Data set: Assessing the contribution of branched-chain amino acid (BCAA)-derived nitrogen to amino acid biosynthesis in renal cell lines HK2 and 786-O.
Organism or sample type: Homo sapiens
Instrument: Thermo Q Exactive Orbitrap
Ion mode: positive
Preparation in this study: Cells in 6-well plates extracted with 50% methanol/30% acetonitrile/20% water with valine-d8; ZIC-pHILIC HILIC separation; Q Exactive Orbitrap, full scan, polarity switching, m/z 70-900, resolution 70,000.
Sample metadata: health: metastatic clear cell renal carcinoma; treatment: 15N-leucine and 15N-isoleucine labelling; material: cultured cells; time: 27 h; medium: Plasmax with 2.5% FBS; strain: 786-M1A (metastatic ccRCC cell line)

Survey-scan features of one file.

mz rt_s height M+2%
142.086 655 1.8e5 -
468.388 655 1.7e5 -
156.026 655 1.3e5 -
559.156 655 1.1e5 -
98.984 656 7.5e5 -
115.086 656 5.2e5 -
114.055 656 3.4e5 -
89.036 656 3.1e5 -
160.073 656 2.4e5 -
175.071 656 2.0e5 -
117.031 656 1.9e5 -
242.076 656 1.5e5 -
98.060 656 1.4e5 -
82.052 656 1.3e5 -
162.075 658 1.1e6 -
387.189 658 8.8e5 -
178.008 658 8.4e5 -
116.034 658 6.4e5 -
133.097 658 4.3e5 -
144.065 658 3.6e5 -
179.005 658 2.5e5 -
333.027 658 2.5e5 -
141.065 658 2.1e5 -
157.060 658 2.1e5 -
139.050 658 1.8e5 -
334.023 658 1.7e5 -
430.070 658 1.4e5 -
199.081 658 1.3e5 -
369.024 658 1.1e5 -
200.102 659 9.3e5 -
177.100 659 7.3e5 -
130.097 659 2.9e5 -
313.175 659 2.3e5 -
351.197 659 2.2e5 -
108.080 659 1.9e5 -
374.035 659 1.8e5 -
246.078 659 1.5e5 -
252.137 659 1.2e5 -
364.341 659 1.0e5 -
98.984 660 8.0e5 -
246.109 660 4.5e5 -
176.126 660 2.6e5 -
373.179 660 2.4e5 -
237.910 660 2.1e5 -
166.097 660 2.0e5 -
355.008 660 1.5e5 -
159.095 660 1.5e5 -
213.017 660 1.5e5 -
129.065 660 1.5e5 -
159.065 660 1.4e5 -
360.149 660 1.4e5 -
456.199 660 1.0e5 -
333.187 660 9.9e4 -
131.081 660 9.7e4 -
132.065 660 9.3e4 -
88.075 661 8.1e5 -
246.155 661 2.9e5 -
391.192 661 2.4e5 -
408.367 661 1.5e5 -
432.067 661 1.2e5 -
142.116 661 1.2e5 -
385.316 661 8.7e4 -
172.152 661 8.1e4 -
199.990 663 1.4e5 -
250.118 663 9.0e4 -
409.171 664 1.0e6 -
192.032 664 3.3e5 -
400.243 664 2.0e5 -
512.414 664 1.3e5 -
391.161 664 1.1e5 -
239.982 664 1.1e5 -
112.070 664 1.0e5 -
131.106 664 9.1e4 -
171.137 664 8.3e4 -
285.118 665 3.2e5 -
220.169 665 1.3e5 -
300.201 665 1.2e5 -
128.107 665 1.1e5 -
283.164 665 1.1e5 -
246.133 665 9.0e4 -
188.091 665 8.6e4 -
155.117 665 8.6e4 -
232.040 666 2.3e5 -
237.195 666 1.5e5 -
277.198 666 1.2e5 -
277.094 666 1.0e5 -
576.191 668 3.7e5 -
537.164 668 2.0e5 -
184.095 668 1.6e5 -
611.182 668 1.2e5 -
214.006 668 9.8e4 -
304.211 668 8.6e4 -
188.175 669 8.9e5 -
101.115 669 6.6e5 -
223.096 669 1.5e5 -
345.104 669 1.4e5 -
199.144 669 1.3e5 -
146.027 669 9.8e4 -
218.149 669 8.8e4 -
431.153 669 8.6e4 -
349.066 669 8.1e4 -
88.075 670 7.4e5 -
365.104 670 7.0e5 -
251.054 670 2.3e5 -
253.998 670 9.6e4 -
156.041 671 8.1e5 -
568.183 671 1.5e5 -
184.056 671 1.4e5 -
538.161 673 1.4e5 -
134.081 673 1.3e5 -
86.096 673 1.2e5 -
184.053 673 1.2e5 -
280.091 674 4.9e5 -
133.080 674 3.2e5 -
122.081 674 2.5e5 -
388.226 674 1.7e5 -
340.027 674 1.7e5 -
204.122 674 1.5e5 -
452.393 674 1.2e5 -
268.029 674 1.0e5 -
168.123 674 9.8e4 -
367.138 674 9.4e4 -
225.134 674 8.9e4 -
445.163 675 1.1e6 11
417.141 675 4.0e5 -
263.049 675 1.9e5 -
222.028 675 1.7e5 -
367.119 675 1.5e5 -
358.121 675 1.4e5 -
271.103 675 1.4e5 -
143.039 675 8.2e4 -
98.984 677 7.4e5 -
395.160 677 2.2e5 -
101.107 677 1.6e5 -
237.169 677 1.2e5 -
125.096 677 8.6e4 -
185.070 678 4.6e5 -
405.198 678 2.2e5 -
336.139 678 1.7e5 -
228.036 678 1.7e5 -
232.094 678 1.3e5 -
203.955 678 9.9e4 -
185.153 678 8.2e4 -
184.064 679 8.1e5 -
231.097 679 5.8e5 -
284.032 679 3.5e5 -
124.999 679 2.8e5 -
184.086 679 2.4e5 -
424.362 679 1.5e5 -
274.909 679 1.0e5 -
276.166 679 1.0e5 -
364.120 679 9.9e4 -
177.112 679 9.4e4 -
184.100 680 3.9e5 -
184.062 680 3.9e5 -
252.048 680 2.5e5 -
86.096 680 1.1e5 -
100.122 680 1.1e5 -
370.169 680 9.6e4 -
184.142 682 2.1e5 -
100.115 682 1.8e5 -
137.983 682 1.6e5 -
117.091 682 1.4e5 -
256.058 682 1.1e5 -
205.081 682 1.1e5 -
150.037 682 1.0e5 -
318.176 682 8.1e4 -
184.139 683 1.9e5 -
141.138 683 1.3e5 -
173.020 683 1.1e5 -
212.032 683 1.0e5 -
138.066 683 9.7e4 -
308.884 683 9.7e4 -
334.001 683 9.6e4 -
276.118 683 8.5e4 -
184.084 684 3.6e5 -
255.064 684 1.6e5 -
139.050 684 1.4e5 -
160.096 684 1.0e5 -
284.170 684 1.0e5 -
125.107 685 1.7e5 -
218.110 685 1.1e5 -
99.055 688 2.2e5 -
526.429 688 1.6e5 -
212.974 688 1.2e5 -
127.111 688 8.0e4 -
190.992 689 2.5e5 -
245.060 689 1.6e5 -
165.113 689 1.3e5 -
350.325 690 1.3e5 -
378.070 690 1.3e5 -
103.086 690 1.1e5 -
179.127 690 1.1e5 -
201.159 690 1.0e5 -
112.050 692 2.3e5 -
178.058 692 2.0e5 -
132.101 692 1.4e5 -
260.052 692 1.3e5 -
300.036 692 1.1e5 -
241.030 692 1.0e5 -
84.063 692 9.6e4 -
348.989 693 1.5e5 -
350.986 693 1.5e5 -
145.097 693 1.1e5 -
556.439 693 1.0e5 -
311.199 693 9.3e4 -
259.009 693 8.7e4 -
275.103 694 7.8e5 -
195.122 694 3.3e5 -
234.088 694 1.8e5 -
402.136 694 1.5e5 -
212.060 694 1.4e5 -
338.265 694 1.2e5 -
214.968 694 1.1e5 -
218.061 694 1.1e5 -
184.091 694 1.0e5 -
145.133 694 1.0e5 -
251.089 694 9.4e4 -
304.211 694 9.1e4 -
431.071 695 3.9e5 -
162.112 695 3.6e5 -
298.096 695 2.9e5 -
184.097 695 2.3e5 -
184.045 695 2.2e5 -
301.070 695 1.8e5 -
234.066 695 1.6e5 -
308.063 695 1.4e5 -
139.086 695 8.7e4 -
184.106 695 8.4e4 -
401.139 697 9.0e5 -
630.068 697 7.7e5 9
405.008 697 3.1e5 -
250.092 697 2.3e5 -
112.112 697 2.0e5 -
432.067 697 1.3e5 -
125.090 697 1.2e5 -
184.006 697 1.1e5 -
625.113 698 9.4e5 8
652.050 698 3.9e5 -
144.065 698 2.6e5 -
217.069 698 1.9e5 -
168.065 698 1.5e5 -
199.084 698 1.5e5 -
158.096 698 1.4e5 -
349.066 698 1.4e5 -
236.148 698 1.2e5 -
111.044 698 8.7e4 -
210.169 698 8.5e4 -
193.094 699 6.9e5 -
422.034 699 5.6e5 -
674.032 699 2.2e5 -
364.120 699 1.4e5 -
144.992 699 1.3e5 -
187.079 699 9.2e4 -
138.055 700 6.4e5 -
234.024 700 2.4e5 -
306.180 700 1.4e5 -
216.013 700 1.4e5 -
158.173 700 1.1e5 -
234.039 700 9.9e4 -
128.143 700 8.9e4 -
425.042 700 8.4e4 -
310.234 702 3.6e5 -
126.055 702 1.3e5 -
88.050 702 1.2e5 -
290.019 702 9.6e4 -
237.995 702 9.5e4 -
252.003 702 8.8e4 -
114.055 702 8.8e4 -
203.222 703 1.7e5 -
170.128 703 1.2e5 -
225.122 703 9.3e4 -
155.117 704 1.0e5 -
110.060 704 8.0e4 -
324.058 705 3.9e5 -
221.138 705 9.9e4 -
170.096 705 9.7e4 -
540.445 705 8.5e4 -
274.091 707 1.9e5 -
292.102 707 1.4e5 -
614.481 707 8.4e4 -
615.152 708 2.5e5 -
160.180 708 1.4e5 -
136.949 708 9.1e4 -
144.138 708 8.3e4 -
234.917 710 3.4e5 -
309.202 712 6.2e5 -
202.921 712 4.2e5 -
86.096 712 3.2e5 -
268.892 712 2.4e5 -
335.156 712 1.7e5 -
203.955 712 1.3e5 -
129.138 713 4.6e5 -
147.162 713 2.0e5 -
274.909 713 1.8e5 -
168.945 713 1.7e5 -
308.885 713 1.6e5 -
182.084 713 1.4e5 -
162.928 713 1.2e5 -
111.055 713 1.2e5 -
143.039 713 1.1e5 -
97.039 713 1.1e5 -
374.856 713 1.0e5 -
159.149 713 9.0e4 -
200.200 713 8.8e4 -
189.073 713 8.7e4 -
106.086 714 2.6e5 -
105.104 714 2.2e5 -
336.309 714 9.6e4 -
232.140 716 4.4e5 -
104.110 716 4.3e5 -
104.112 716 1.6e5 -
413.264 716 1.2e5 -
220.177 716 1.1e5 -
254.173 716 8.3e4 -
335.072 717 4.2e5 -
147.168 717 3.5e5 -
200.974 717 2.0e5 -
316.187 717 1.6e5 -
262.123 717 1.5e5 -
106.111 717 1.4e5 -
104.135 717 1.4e5 -
240.966 717 1.3e5 -
158.165 717 1.0e5 -
340.913 717 9.5e4 -
141.113 718 9.4e5 -
88.075 718 8.0e5 -
178.992 718 2.7e5 -
104.118 718 2.3e5 -
92.070 718 1.1e5 -
279.685 719 4.5e5 -
127.086 719 1.6e5 -
104.078 719 1.4e5 -
105.042 719 1.1e5 -
235.153 719 9.7e4 -
136.105 719 8.5e4 -
277.094 721 1.4e5 -
302.146 721 1.2e5 -
263.123 722 7.7e5 -
264.120 722 3.1e5 -
342.201 722 2.1e5 -
349.066 722 1.1e5 -
147.080 722 1.0e5 -
147.076 723 5.1e5 -
132.115 723 2.6e5 -
233.149 723 1.1e5 -
500.815 723 8.7e4 -
290.185 723 8.5e4 -
300.891 723 8.0e4 -
130.049 724 9.2e5 -
309.087 724 8.9e5 -
149.057 724 6.7e5 -
260.221 724 2.6e5 -
212.084 724 2.1e5 -
131.047 724 1.4e5 -
164.091 724 1.0e5 -
247.047 724 8.8e4 -
212.108 724 8.3e4 -
232.190 726 3.5e5 -
380.857 726 2.4e5 -
190.049 726 1.7e5 -
293.097 726 1.4e5 -
171.076 726 1.1e5 -
212.060 726 8.3e4 -
142.026 727 2.4e5 -
258.109 728 8.2e5 -
223.074 728 7.0e5 -
204.086 728 5.0e5 -
162.112 728 2.9e5 -
138.055 728 1.8e5 -
149.063 728 1.7e5 -
260.127 728 1.2e5 -
678.757 728 9.5e4 -
186.076 730 3.1e5 -
250.987 730 1.2e5 -
602.762 730 8.8e4 -
676.749 730 8.3e4 -
260.010 731 4.3e5 -
580.781 731 1.3e5 -
556.836 731 9.7e4 -
160.042 731 8.5e4 -
277.179 732 9.0e4 -
140.081 732 8.8e4 -
267.106 732 8.6e4 -
438.841 733 9.4e5 -
338.075 733 5.7e5 -
358.875 733 3.7e5 -
191.066 733 2.0e5 -
300.982 733 1.1e5 -
698.732 733 9.2e4 -
416.859 735 4.8e5 -
336.893 735 3.6e5 -
316.960 735 3.4e5 -
433.885 735 2.4e5 -
338.900 735 2.2e5 -
550.819 735 1.1e5 -
498.807 735 9.2e4 -
720.713 735 8.0e4 -
142.948 736 1.0e6 -
98.984 736 1.0e6 -
